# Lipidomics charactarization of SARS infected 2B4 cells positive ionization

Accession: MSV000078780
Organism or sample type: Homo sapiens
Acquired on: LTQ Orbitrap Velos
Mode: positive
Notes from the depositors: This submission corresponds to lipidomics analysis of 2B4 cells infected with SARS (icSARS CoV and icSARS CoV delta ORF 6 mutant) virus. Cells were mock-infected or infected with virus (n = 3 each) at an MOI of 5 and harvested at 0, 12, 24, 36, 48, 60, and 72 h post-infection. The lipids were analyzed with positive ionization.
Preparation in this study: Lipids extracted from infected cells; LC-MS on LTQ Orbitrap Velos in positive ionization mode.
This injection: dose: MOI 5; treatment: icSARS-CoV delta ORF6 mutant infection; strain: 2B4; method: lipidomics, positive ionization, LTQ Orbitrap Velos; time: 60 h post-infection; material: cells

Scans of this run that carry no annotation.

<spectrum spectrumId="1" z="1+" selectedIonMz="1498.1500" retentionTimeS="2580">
<moz>184.072 185.075 186.076 124.999</moz>
<height>100 24 10 2</height>
</spectrum>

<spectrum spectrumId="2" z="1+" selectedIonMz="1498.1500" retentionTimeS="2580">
<moz>762.671 736.638 761.657 763.655 737.620 735.620 764.695 760.642 734.601 738.605 1439.191 776.647 750.663 777.703 749.689 775.672 751.634 946.763</moz>
<height>100 95 77 74 72 72 26 25 23 22 16 16 15 11 10 10 9 8</height>
</spectrum>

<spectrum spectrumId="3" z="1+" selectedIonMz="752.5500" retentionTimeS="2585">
<moz>391.289 365.276 390.291 364.269 392.296 734.595 366.281 388.312 389.302 362.272 611.596 387.298 363.295 361.273 735.301 266.249 267.282 610.587</moz>
<height>100 75 62 58 58 56 38 37 26 23 19 17 16 15 3 2 2 2</height>
</spectrum>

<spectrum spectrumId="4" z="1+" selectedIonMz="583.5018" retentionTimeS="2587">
<moz>279.219 565.520 527.377 269.179 285.177 491.467 203.100 509.550 277.216 267.231 201.164 425.406 287.210 261.232 271.205 547.493 135.109 297.327</moz>
<height>100 35 29 24 19 16 8 8 8 7 6 5 5 5 5 4 4 4</height>
</spectrum>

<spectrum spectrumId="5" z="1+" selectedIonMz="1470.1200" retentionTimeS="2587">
<moz>735.630 734.623 736.611 749.636 750.741 1411.181 748.767 919.691 918.695 821.761 737.296 708.524 858.669 859.705 820.820 1410.126 763.783 917.686</moz>
<height>100 67 60 15 9 9 8 6 5 3 3 2 2 1 1 1 1 1</height>
</spectrum>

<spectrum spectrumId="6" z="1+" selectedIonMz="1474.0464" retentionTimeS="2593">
<moz>744.701 768.740 704.721 714.654 760.752 782.817 770.686 732.679 769.789 951.769 706.714 1415.269 742.703 756.598 746.863 737.674 828.882 692.784</moz>
<height>100 75 45 38 34 32 32 31 21 20 20 19 18 18 18 17 16 16</height>
</spectrum>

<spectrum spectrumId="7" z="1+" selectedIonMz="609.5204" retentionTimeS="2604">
<moz>279.240 591.593 355.075 305.245 553.490 269.221 311.243 277.286 287.339 285.221 535.547 201.142 203.143 213.171 592.469 331.365 293.291 267.139</moz>
<height>100 35 33 20 15 8 7 7 6 6 5 5 5 4 4 4 4 4</height>
</spectrum>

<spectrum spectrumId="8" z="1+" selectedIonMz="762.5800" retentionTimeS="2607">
<moz>184.036 185.029 186.021</moz>
<height>100 27 11</height>
</spectrum>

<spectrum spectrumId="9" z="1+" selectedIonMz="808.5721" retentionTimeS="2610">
<moz>749.573 625.582 184.042 750.578</moz>
<height>100 18 15 2</height>
</spectrum>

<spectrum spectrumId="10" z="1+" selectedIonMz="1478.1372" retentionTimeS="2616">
<moz>718.614 760.623 744.655 774.639 732.712 943.771 692.626 734.639 786.728 1419.131 761.664 717.649 716.683 901.818 762.667 758.721 748.797 706.612</moz>
<height>100 71 18 14 12 10 9 9 8 6 6 5 3 3 3 2 1 1</height>
</spectrum>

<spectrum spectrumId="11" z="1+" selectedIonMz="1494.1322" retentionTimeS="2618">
<moz>760.634 734.611 774.748 748.597 943.797 1435.126 917.670 761.594 732.680 762.671</moz>
<height>100 87 16 13 6 5 4 3 1 1</height>
</spectrum>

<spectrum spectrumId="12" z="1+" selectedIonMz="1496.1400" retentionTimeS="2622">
<moz>761.628 735.613 762.657 760.635 736.621 734.628 775.632 749.616 1437.153 776.650 774.645 748.618 750.652 944.818 918.714 919.711 945.682 917.912</moz>
<height>100 88 61 50 49 48 15 14 13 10 8 7 6 5 4 4 3 3</height>
</spectrum>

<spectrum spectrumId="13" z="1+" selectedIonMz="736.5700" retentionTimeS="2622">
<moz>184.026 185.013 186.025 498.410 497.424</moz>
<height>100 30 13 1 1</height>
</spectrum>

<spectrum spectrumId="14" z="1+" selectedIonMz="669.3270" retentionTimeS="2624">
<moz>652.254 295.251 339.984 277.257 650.964 613.537 544.640</moz>
<height>100 89 27 9 2 1 1</height>
</spectrum>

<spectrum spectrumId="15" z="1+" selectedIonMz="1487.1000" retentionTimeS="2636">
<moz>910.744 884.701 768.693 719.682 769.739 718.647 784.882 308.134 965.890 731.802 720.655 783.752 866.703 733.798 951.683 706.875 744.777 794.681</moz>
<height>100 89 31 27 19 18 17 14 12 12 11 9 9 9 9 8 8 8</height>
</spectrum>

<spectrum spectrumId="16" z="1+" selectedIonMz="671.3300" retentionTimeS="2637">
<moz>654.256 295.290 297.266 296.291 342.065 340.015 340.988 277.298 279.210 652.852 660.244</moz>
<height>100 38 24 20 11 10 6 6 3 1 1</height>
</spectrum>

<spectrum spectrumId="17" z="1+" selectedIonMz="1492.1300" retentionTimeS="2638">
<moz>732.633 760.637 786.665 774.654 706.629 943.705 746.651 761.655 758.656 1433.233 734.609 731.677 915.717 944.783 787.658 969.742 762.737 705.648</moz>
<height>100 94 19 18 16 12 12 9 8 8 8 7 5 4 4 3 3 3</height>
</spectrum>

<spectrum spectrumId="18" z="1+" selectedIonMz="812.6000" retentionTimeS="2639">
<moz>184.031 185.039 627.595 752.605 186.029 753.581 525.503</moz>
<height>100 13 10 3 3 2 1</height>
</spectrum>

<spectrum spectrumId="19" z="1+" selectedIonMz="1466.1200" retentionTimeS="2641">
<moz>706.586 760.601 732.553 734.607 774.609 761.617 943.669 944.683 705.634 720.612 1407.131 762.601 889.733 704.690 746.687 748.699 917.671 719.616</moz>
<height>100 93 29 21 16 16 14 13 11 11 8 5 5 3 3 3 2 2</height>
</spectrum>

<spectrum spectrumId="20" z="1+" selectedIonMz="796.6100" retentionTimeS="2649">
<moz>183.995 655.588 184.977 737.523 654.593 185.978 796.619 508.457 653.572</moz>
<height>100 15 12 3 3 3 1 1 1</height>
</spectrum>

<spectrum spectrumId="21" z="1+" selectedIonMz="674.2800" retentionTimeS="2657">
<moz>311.255 674.284 364.259 258.801 236.944 536.191 134.854 572.686 121.985 194.062 99.918 228.069 441.780 187.017 217.854</moz>
<height>100 35 17 8 7 7 7 6 6 6 6 6 6 6 5</height>
</spectrum>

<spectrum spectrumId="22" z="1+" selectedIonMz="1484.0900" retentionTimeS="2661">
<moz>749.787 735.755 763.763 734.679 792.664 716.651 718.783 748.750 768.747 1425.149 692.742 704.733 721.595 750.679 869.684 722.588 736.669 794.841</moz>
<height>100 76 70 50 49 39 34 28 25 24 21 19 19 18 17 17 16 16</height>
</spectrum>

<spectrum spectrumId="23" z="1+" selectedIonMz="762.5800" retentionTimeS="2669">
<moz>184.058 185.042 378.281 186.027 385.297 744.704 497.396</moz>
<height>100 29 14 13 6 2 1</height>
</spectrum>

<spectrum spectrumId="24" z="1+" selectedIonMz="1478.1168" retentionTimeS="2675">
<moz>718.621 760.631 732.635 774.700 943.739 744.632 692.641 761.652 1419.217 734.652 786.596 717.623 901.769 706.715 716.685 748.736 800.729 771.928</moz>
<height>100 74 13 12 11 11 11 9 8 7 7 5 3 2 2 2 2 2</height>
</spectrum>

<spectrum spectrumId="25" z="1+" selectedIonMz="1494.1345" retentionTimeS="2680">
<moz>760.630 734.619 774.634 748.622 761.678 733.621 943.701 1435.140 762.732 917.637 732.544 819.766 706.645 747.947 775.635 787.741 735.800 786.673</moz>
<height>100 86 14 12 9 8 7 7 5 5 3 2 2 2 2 2 1 1</height>
</spectrum>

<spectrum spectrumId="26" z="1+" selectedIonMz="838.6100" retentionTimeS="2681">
<moz>184.017 653.600 184.991 186.002 525.469 524.504 654.502</moz>
<height>100 32 22 5 2 1 1</height>
</spectrum>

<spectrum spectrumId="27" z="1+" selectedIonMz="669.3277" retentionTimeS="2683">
<moz>652.269 295.272 340.025 277.342 650.413 653.268 296.112</moz>
<height>100 82 22 8 2 1 1</height>
</spectrum>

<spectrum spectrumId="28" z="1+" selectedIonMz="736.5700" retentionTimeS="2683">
<moz>184.072 185.076 186.076 124.999</moz>
<height>100 25 11 4</height>
</spectrum>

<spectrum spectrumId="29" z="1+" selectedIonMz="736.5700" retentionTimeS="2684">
<moz>184.015 185.004 186.012 378.265 498.444 376.288 718.635 497.367</moz>
<height>100 33 14 4 1 1 1 1</height>
</spectrum>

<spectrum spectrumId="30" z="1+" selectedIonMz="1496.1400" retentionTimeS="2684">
<moz>735.638 761.642 760.616 762.631 734.628 736.694 1437.302 775.625 776.720 749.688 748.729 750.734 774.734 944.772 763.670 733.845 918.767 917.810</moz>
<height>100 99 63 62 53 49 13 13 12 11 9 8 7 6 4 4 3 3</height>
</spectrum>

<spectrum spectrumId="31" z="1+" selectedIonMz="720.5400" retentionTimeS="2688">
<moz>579.564 184.029 578.616 577.574 580.310 185.006 186.024</moz>
<height>100 26 14 10 4 3 1</height>
</spectrum>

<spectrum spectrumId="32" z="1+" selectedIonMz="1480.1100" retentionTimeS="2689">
<moz>719.651 760.641 720.641 761.611 718.618 762.710 734.688 732.698 746.613 774.748 748.744 706.639 733.714 1421.201 775.710 787.566 747.807 944.817</moz>
<height>100 93 87 69 50 44 38 36 28 27 25 18 16 14 13 10 9 9</height>
</spectrum>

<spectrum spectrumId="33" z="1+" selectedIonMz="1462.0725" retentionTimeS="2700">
<moz>744.662 770.673 692.662 732.601 718.590 603.591 758.591 577.582 760.719 884.681 706.699 756.636 772.711 784.632 730.658 761.620 701.514 885.664</moz>
<height>100 81 53 50 48 40 33 27 25 24 19 18 17 14 12 10 10 9</height>
</spectrum>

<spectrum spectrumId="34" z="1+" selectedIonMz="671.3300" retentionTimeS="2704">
<moz>654.273 295.340 297.344 296.337 342.049 340.033 341.066 278.276 615.650 655.067 596.810 279.312 551.627</moz>
<height>100 38 23 16 12 10 7 2 2 1 1 1 1</height>
</spectrum>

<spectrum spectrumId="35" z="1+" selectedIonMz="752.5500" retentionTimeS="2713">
<moz>611.575 390.284 393.301 392.289 734.592 365.253 394.285 364.241 363.280 366.246 388.310 360.252 391.285 361.264 389.318 359.247 387.279 362.276</moz>
<height>100 39 27 22 21 17 16 14 12 9 8 8 8 6 6 5 4 2</height>
</spectrum>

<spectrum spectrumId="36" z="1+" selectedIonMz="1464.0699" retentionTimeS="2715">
<moz>732.643 760.688 704.735 944.829 943.822 761.642 746.663 703.663 774.712 734.612 758.716 718.722 706.594 786.708 716.716 748.785 604.797 775.733</moz>
<height>100 75 67 43 35 35 32 28 24 14 14 13 13 10 9 9 9 8</height>
</spectrum>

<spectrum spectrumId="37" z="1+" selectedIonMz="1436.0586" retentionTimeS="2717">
<moz>718.544 732.710 704.621 692.621 730.657 744.745 916.710 577.585 746.785 1377.396 733.624 706.750 706.042 901.851 758.722 720.751 915.812 944.913</moz>
<height>100 39 33 31 27 22 21 20 20 18 14 11 11 10 10 10 10 10</height>
</spectrum>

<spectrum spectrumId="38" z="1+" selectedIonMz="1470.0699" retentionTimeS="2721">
<moz>735.696 736.592 734.737 749.501 1411.125 708.756 919.704 762.671 707.618 766.683 761.779 709.606 763.779 706.694 750.706 917.846 767.686 721.607</moz>
<height>100 64 61 23 15 13 11 11 11 10 10 7 7 6 6 5 5 4</height>
</spectrum>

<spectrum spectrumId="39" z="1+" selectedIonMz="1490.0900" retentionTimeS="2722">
<moz>760.610 730.538 732.632 786.576 704.641 758.596 787.638 969.679 970.712 774.708 756.784 744.665 746.665 706.635 745.715 772.749 1431.258 748.813</moz>
<height>100 97 65 56 52 50 32 31 27 22 21 20 20 17 17 14 12 11</height>
</spectrum>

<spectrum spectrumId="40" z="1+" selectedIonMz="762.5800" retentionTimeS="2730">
<moz>184.040 185.029 186.027 378.305 385.276 744.573</moz>
<height>100 29 11 5 2 1</height>
</spectrum>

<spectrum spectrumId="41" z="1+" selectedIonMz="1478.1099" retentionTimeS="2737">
<moz>718.615 760.629 732.741 774.645 692.602 943.766 786.697 734.632 744.696 1419.198 761.669 716.778 762.662 717.729 901.708 746.680 800.642 706.627</moz>
<height>100 86 19 15 14 12 11 11 9 9 6 5 5 4 4 4 4 3</height>
</spectrum>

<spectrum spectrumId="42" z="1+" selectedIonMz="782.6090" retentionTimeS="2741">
<moz>723.538 184.043 599.543 641.605 627.598 496.399 724.640 526.367</moz>
<height>100 92 17 10 3 2 1 1</height>
</spectrum>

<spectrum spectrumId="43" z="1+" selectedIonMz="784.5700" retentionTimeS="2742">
<moz>184.036 724.534 725.522 185.012 600.548 601.532 723.592 643.598 186.008</moz>
<height>100 31 15 7 4 3 3 2 1</height>
</spectrum>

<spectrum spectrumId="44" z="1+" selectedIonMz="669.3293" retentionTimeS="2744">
<moz>652.251 295.249 339.993 277.237 613.448 651.159 181.095 557.394</moz>
<height>100 85 27 9 8 6 1 1</height>
</spectrum>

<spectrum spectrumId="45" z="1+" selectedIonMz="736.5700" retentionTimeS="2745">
<moz>184.072 185.075 186.076 124.999</moz>
<height>100 25 12 2</height>
</spectrum>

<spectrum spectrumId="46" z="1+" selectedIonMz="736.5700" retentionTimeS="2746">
<moz>184.007 184.995 186.016 378.242 718.641 693.526 376.220 497.363 359.283 498.378</moz>
<height>100 32 14 5 3 2 1 1 1 1</height>
</spectrum>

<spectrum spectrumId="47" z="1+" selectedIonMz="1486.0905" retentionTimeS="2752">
<moz>718.706 768.674 692.737 794.600 770.650 742.791 782.692 796.675 1427.206 577.642 768.034 627.554 965.710 808.800 772.774 758.766 951.845 730.617</moz>
<height>100 67 58 35 35 32 31 30 26 19 18 18 15 12 12 11 11 11</height>
</spectrum>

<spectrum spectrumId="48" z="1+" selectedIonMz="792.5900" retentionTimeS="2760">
<moz>651.577 184.039 650.636 748.546 749.543 607.602 652.371 733.545 552.389 649.610</moz>
<height>100 35 11 10 5 4 4 2 1 1</height>
</spectrum>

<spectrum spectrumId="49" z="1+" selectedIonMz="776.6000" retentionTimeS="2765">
<moz>390.281 184.034 387.307 185.005 758.610 635.550 418.297 392.339 186.026 591.602 364.289 385.310 416.311 391.297 413.314 359.279 292.311 510.427</moz>
<height>100 58 35 20 16 11 9 7 6 6 5 3 3 3 3 2 1 1</height>
</spectrum>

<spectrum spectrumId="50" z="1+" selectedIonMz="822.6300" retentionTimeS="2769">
<moz>184.019 681.618 763.573 185.008 639.564 680.940 555.407 185.995 508.396 679.615 637.495 653.695 804.696 554.478</moz>
<height>100 18 11 9 4 3 3 2 2 2 1 1 1 1</height>
</spectrum>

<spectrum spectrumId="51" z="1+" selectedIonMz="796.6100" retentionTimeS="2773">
<moz>184.046 655.616 654.626 737.540 653.602 185.030 613.610 186.016 656.674 482.377 779.477</moz>
<height>100 97 13 11 7 7 3 2 1 1 1</height>
</spectrum>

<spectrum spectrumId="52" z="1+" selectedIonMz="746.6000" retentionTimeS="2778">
<moz>184.016 605.565 185.000 604.589 186.005 703.493 603.581 505.345 506.428 504.397 606.181 481.422</moz>
<height>100 53 15 7 5 5 4 2 2 1 1 1</height>
</spectrum>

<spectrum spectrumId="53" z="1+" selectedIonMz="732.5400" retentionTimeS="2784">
<moz>183.986 591.553 577.553 732.550</moz>
<height>100 13 10 1</height>
</spectrum>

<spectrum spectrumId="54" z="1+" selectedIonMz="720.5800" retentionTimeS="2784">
<moz>184.034 579.584 185.030 186.025 578.581 577.552 280.279 479.379 480.371 482.421</moz>
<height>100 40 16 7 5 3 3 3 2 1</height>
</spectrum>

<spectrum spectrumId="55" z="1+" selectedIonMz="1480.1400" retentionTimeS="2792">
<moz>761.641 719.614 760.615 762.637 720.645 718.639 734.697 735.586 774.614 746.676 745.654 1421.186 775.608 733.722 736.677 706.672 732.658 776.618</moz>
<height>100 87 70 65 62 58 26 25 18 18 18 16 15 14 12 11 11 10</height>
</spectrum>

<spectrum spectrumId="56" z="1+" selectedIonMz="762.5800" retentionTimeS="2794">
<moz>184.017 185.020 186.017 378.309 497.323</moz>
<height>100 28 10 3 1</height>
</spectrum>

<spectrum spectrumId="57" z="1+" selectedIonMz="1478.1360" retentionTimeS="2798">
<moz>760.622 718.616 744.622 734.611 732.699 774.637 943.662 1419.177 901.688 758.681 745.621 748.682 733.672 719.669 746.608 917.669 761.654 845.828</moz>
<height>100 84 22 18 13 12 7 7 4 4 3 3 3 3 2 2 2 1</height>
</spectrum>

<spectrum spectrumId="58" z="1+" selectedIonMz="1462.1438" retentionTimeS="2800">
<moz>745.647 744.647 718.635 719.612 759.667 732.660 733.706 758.648 928.681 1404.192 902.768 901.750 927.773 720.290 746.701 760.654 943.831 703.587</moz>
<height>100 100 95 89 16 13 11 10 10 10 7 6 5 2 2 2 2 2</height>
</spectrum>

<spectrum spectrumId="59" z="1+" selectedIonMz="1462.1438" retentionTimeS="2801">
<moz>744.624 718.602 758.658 732.619 927.678 901.793 1403.176 745.372 719.242 478.410 829.663 803.767 504.373</moz>
<height>100 97 15 13 8 8 6 4 4 1 1 1 1</height>
</spectrum>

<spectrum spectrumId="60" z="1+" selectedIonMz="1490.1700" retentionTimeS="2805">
<moz>746.645 745.653 744.657 760.672 758.650 759.694 771.642 1431.229 719.702 928.718 772.642 929.788 770.737 718.650 927.716 720.712 747.756 830.771</moz>
<height>100 99 81 14 14 13 9 9 7 7 7 6 6 6 5 5 1 1</height>
</spectrum>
